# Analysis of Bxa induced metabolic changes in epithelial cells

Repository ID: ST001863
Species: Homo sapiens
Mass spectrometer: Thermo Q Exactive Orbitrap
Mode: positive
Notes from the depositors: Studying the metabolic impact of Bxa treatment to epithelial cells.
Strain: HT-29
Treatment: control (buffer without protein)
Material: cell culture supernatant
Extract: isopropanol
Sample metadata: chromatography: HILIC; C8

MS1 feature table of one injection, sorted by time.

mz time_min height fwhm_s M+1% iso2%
382.191 9.84 3.1e4 5 - -
263.775 9.84 2.8e4 4 - -
266.459 9.84 2.7e4 4 - -
196.170 9.85 1.7e5 2 - -
170.118 9.86 1.0e5 4 10 -
161.128 9.87 1.8e5 3 8 -
158.027 9.87 1.0e5 1 - -
163.133 9.89 1.1e5 7 - -
84.960 9.89 8.6e4 7 - -
178.059 9.90 2.9e4 18 - -
84.960 9.91 9.9e4 3 - -
158.118 9.91 4.9e4 6 - -
241.155 9.93 1.2e5 28 - -
388.177 9.93 3.8e4 16 - -
204.154 9.94 1.7e5 5 4 -
204.147 9.94 2.7e4 5 - -
74.096 9.95 8.5e4 11 - -
255.944 9.95 2.3e4 30 - -
188.176 9.96 1.2e5 4 - -
84.960 9.96 9.2e4 15 - -
249.096 9.96 4.0e4 5 14 -
203.081 9.97 1.1e5 15 - -
152.071 9.97 2.2e4 30 - -
147.113 9.98 1.6e5 3 - -
203.081 9.99 1.2e5 1 - -
171.085 9.99 1.9e4 30 - -
438.379 10.01 2.4e4 364 - -
687.433 10.01 1.3e5 5 68 -
143.997 10.02 8.2e4 2 4 -
171.149 10.02 6.4e4 222 - -
188.176 10.02 1.8e5 4 10 -
203.081 10.02 1.1e5 2 - -
184.986 10.02 2.4e4 38 - -
203.081 10.05 1.2e5 2 - -
178.086 10.05 3.2e4 5 - -
152.947 10.06 2.8e4 43 - -
317.325 10.08 2.3e4 33 - -
132.102 10.09 1.6e5 79 - -
203.081 10.10 1.2e5 3 - -
316.321 10.10 1.0e5 203 - -
